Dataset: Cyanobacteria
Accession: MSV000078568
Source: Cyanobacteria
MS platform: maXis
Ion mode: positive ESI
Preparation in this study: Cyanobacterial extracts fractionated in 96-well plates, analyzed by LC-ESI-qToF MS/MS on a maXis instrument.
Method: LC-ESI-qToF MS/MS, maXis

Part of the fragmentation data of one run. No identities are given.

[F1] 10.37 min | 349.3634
strong (>30%): 347.294 347.187 329.158 305.246 303.839 287.233 282.919 239.103 197.202 170.100

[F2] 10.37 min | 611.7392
strong (>30%): 319.259 226.953
medium (5-30%): 609.470 608.944 383.256 379.937 329.169 320.264 270.977 137.140

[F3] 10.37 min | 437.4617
strong (>30%): 376.181 371.166 333.246 293.207 287.188 254.872 243.948 239.150 215.035 185.892

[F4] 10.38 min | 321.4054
strong (>30%): 319.260
medium (5-30%): 280.197 279.193 237.776
weak (<5%): 319.137 221.235 209.151 184.887 160.119 111.116

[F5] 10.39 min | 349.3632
strong (>30%): 347.263 347.234 347.167 347.124 288.241 280.155 247.128 223.169 182.122 121.101

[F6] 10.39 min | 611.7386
strong (>30%): 609.466 609.385 609.344 608.993 608.953 319.259 272.186 270.975 226.950
medium (5-30%): 197.988

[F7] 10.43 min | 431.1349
strong (>30%): 226.951
medium (5-30%): 429.328 429.244 415.249 311.295 228.981 227.957 184.883 158.963 90.978

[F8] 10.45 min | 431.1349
strong (>30%): 226.951
medium (5-30%): 429.323 415.248 318.863 311.292 227.952 199.115 167.035 158.993 158.962

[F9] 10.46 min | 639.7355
strong (>30%): 637.556 637.441 570.322 525.367 448.768 371.153 284.265 283.260 226.946 135.105

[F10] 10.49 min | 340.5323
strong (>30%): 334.377 327.200 321.166 301.154 298.003 290.797 263.236 199.166 184.890 184.131

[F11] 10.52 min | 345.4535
strong (>30%): 343.363 343.260 343.222 337.224 327.193 305.254 262.140 191.173 162.096 159.126

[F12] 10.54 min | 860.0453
strong (>30%): 441.296
medium (5-30%): 443.306 442.301 226.951 158.967
weak (<5%): 315.156

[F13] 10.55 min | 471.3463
strong (>30%): 469.383 469.288 438.291 270.976 265.964 200.961 174.110 172.114 158.969 116.052

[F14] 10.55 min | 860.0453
strong (>30%): 442.300 441.297
medium (5-30%): 443.305 362.935 315.161 289.175 226.950
weak (<5%): 329.258 272.188 189.025

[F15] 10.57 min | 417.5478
strong (>30%): 415.307 149.022 127.148
medium (5-30%): 275.164 273.980 263.837 251.098 216.923 167.034 156.149

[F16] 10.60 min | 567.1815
strong (>30%): 430.913 362.928 226.949 158.963
medium (5-30%): 565.449 565.278 564.446 532.363 286.146 211.139

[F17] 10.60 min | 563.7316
strong (>30%): 561.400 515.406 430.913 362.926 330.210 329.208 294.941 285.151 226.951 158.960

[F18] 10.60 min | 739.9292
strong (>30%): 441.296 321.240
medium (5-30%): 736.528 442.299 323.239 322.241 226.951 216.918
weak (<5%): 469.920 204.093

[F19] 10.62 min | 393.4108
strong (>30%): 391.187 335.298 329.249 325.157 321.251 259.153 226.952 225.078 198.142 169.085

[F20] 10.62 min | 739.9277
strong (>30%): 321.240
medium (5-30%): 442.303 441.295 339.174 322.242 226.950
weak (<5%): 605.918 330.217

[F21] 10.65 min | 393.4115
strong (>30%): 391.338 391.188 326.061 315.161 226.951 207.165 190.966 189.088 158.968 139.102

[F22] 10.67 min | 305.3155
strong (>30%): 303.707 303.191 303.152 303.108 287.991 212.238 200.101 196.147 69.039

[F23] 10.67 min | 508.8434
strong (>30%): 507.324 442.303 441.298
medium (5-30%): 467.379 439.150 321.242 306.889 282.327 226.947 175.952

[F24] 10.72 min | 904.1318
strong (>30%): 441.296 226.950
medium (5-30%): 902.587 900.540 634.877 575.283 566.909 485.354 443.307 442.300

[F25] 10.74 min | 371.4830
strong (>30%): 369.427 369.383 369.259 369.233 327.190 322.196 284.266 283.255 226.953 207.174

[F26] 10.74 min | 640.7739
strong (>30%): 517.815 379.923 309.297 284.267 283.261 273.196 253.147 243.180 230.990 226.951

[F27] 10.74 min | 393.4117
strong (>30%): 391.319 391.156 343.282 307.303 303.801 243.939 206.081 175.949 171.940 158.964

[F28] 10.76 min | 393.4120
strong (>30%): 391.317 391.222 283.749 239.885 189.049 175.037 167.068 158.966 121.101 108.084

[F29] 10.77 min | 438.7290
strong (>30%): 395.196 372.282 371.289 349.670 334.143 300.967 251.069 233.920 201.810 189.016

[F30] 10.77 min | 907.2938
strong (>30%): 226.951
medium (5-30%): 905.530 903.563 770.840 566.883 492.543 441.297 430.917 294.940 158.964

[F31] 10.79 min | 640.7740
strong (>30%): 638.458 637.460 595.434 471.103 330.216 283.263 243.167 226.953 130.162 122.097

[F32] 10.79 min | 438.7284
strong (>30%): 421.366 371.155 318.716 315.157 301.039 242.279 227.193 158.960 150.022 82.951

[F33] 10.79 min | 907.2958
strong (>30%): 441.297 226.950
medium (5-30%): 903.573 634.865 575.267 566.880 485.367 444.298 442.296 430.917

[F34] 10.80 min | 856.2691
strong (>30%): 441.297
medium (5-30%): 853.582 443.305 442.299 438.506 321.229 315.158 226.950
weak (<5%): 854.564 243.937

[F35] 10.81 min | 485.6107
strong (>30%): 442.301 441.296
medium (5-30%): 483.534 445.322 443.300 337.248 315.156 282.942 226.950 164.070

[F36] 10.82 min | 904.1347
strong (>30%): 442.302 441.296
medium (5-30%): 634.877 443.305 362.922 226.952
weak (<5%): 770.832 702.871 485.359

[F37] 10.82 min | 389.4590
strong (>30%): 374.233 373.226 321.239
medium (5-30%): 387.194 375.239 372.235 371.230 277.129 266.125 133.084

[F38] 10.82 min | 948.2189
strong (>30%): 485.359
medium (5-30%): 946.681 885.607 610.475 487.360 486.361 362.925 226.950 158.964 136.107

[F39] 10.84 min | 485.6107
strong (>30%): 442.298 441.295
medium (5-30%): 483.269 443.303 417.194 411.182 321.235 319.135 309.164 217.094

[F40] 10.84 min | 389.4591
strong (>30%): 387.198 375.230 374.232 373.225 371.226 360.208 359.210 321.237
medium (5-30%): 133.091 116.052

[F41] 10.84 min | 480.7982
strong (>30%): 442.301 441.297
medium (5-30%): 478.312 477.788 439.134 189.062 174.098 172.045 149.022 123.082

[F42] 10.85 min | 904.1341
strong (>30%): 442.297 441.298 226.949
medium (5-30%): 702.862 661.294 634.869 576.260 566.882 362.920 243.945

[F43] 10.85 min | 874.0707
strong (>30%): 455.311 441.298
medium (5-30%): 471.103 457.302 456.321 453.303 442.303 430.915 362.919 226.952

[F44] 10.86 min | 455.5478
strong (>30%): 453.288 453.244 413.263 391.320 371.113 315.156 307.801 225.133 221.191 175.014

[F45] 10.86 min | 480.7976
strong (>30%): 442.298 441.297
medium (5-30%): 430.836 415.271 315.157 277.189 211.025 210.113 184.890 172.047

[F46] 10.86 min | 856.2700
strong (>30%): 441.296
medium (5-30%): 854.607 854.563 583.865 455.315 442.301 439.506 438.508 243.943 226.951

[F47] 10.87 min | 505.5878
strong (>30%): 503.289 441.298 437.236 156.047
medium (5-30%): 442.310 437.939 305.099 284.326 247.172 107.968

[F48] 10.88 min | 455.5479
strong (>30%): 453.796 453.355 453.300 453.254 453.215 413.272 385.228 380.880 375.175 243.939

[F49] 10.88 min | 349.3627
strong (>30%): 347.255 347.221 347.172 311.126 303.190 271.243 226.977 213.010 198.952 103.075

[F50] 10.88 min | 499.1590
strong (>30%): 456.314 455.313 226.952
medium (5-30%): 496.831 496.546 457.326 457.128 362.925 294.941 175.013

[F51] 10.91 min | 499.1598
strong (>30%): 456.314 455.314 226.951
medium (5-30%): 497.299 496.551 430.913 362.920 320.864 227.954 158.964

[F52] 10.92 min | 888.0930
strong (>30%): 455.314
medium (5-30%): 612.260 611.254 457.318 457.274 456.318 455.496 441.293 362.926 226.952

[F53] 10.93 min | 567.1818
strong (>30%): 430.915 362.926 226.952
medium (5-30%): 564.446 442.300 361.270 290.184 289.176 158.961 130.156

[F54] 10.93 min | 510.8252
strong (>30%): 508.580 441.295
medium (5-30%): 509.260 508.328 492.548 471.104 442.298 282.317 226.949 172.113

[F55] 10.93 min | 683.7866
strong (>30%): 543.408 529.250 478.881 462.352 362.917 227.004 226.952 200.950 193.122 163.032

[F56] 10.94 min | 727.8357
strong (>30%): 692.812 686.444 685.438 679.483 389.235 372.160 320.862 294.941 293.211 226.953

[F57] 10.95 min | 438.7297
strong (>30%): 437.183 436.487 436.328 377.262 371.175 369.959 316.162 315.178 242.282 214.255

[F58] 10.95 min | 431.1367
strong (>30%): 226.951
medium (5-30%): 429.318 428.288 311.294 294.945 264.832 227.954 158.962 150.027 149.022

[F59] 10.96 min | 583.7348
strong (>30%): 581.362 552.423 551.413 362.923 279.192 226.951
medium (5-30%): 565.421 447.922 243.090 103.041

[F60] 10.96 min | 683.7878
strong (>30%): 681.465 680.465 597.344 379.917 301.169 283.257 226.951 158.974
medium (5-30%): 681.419 663.468
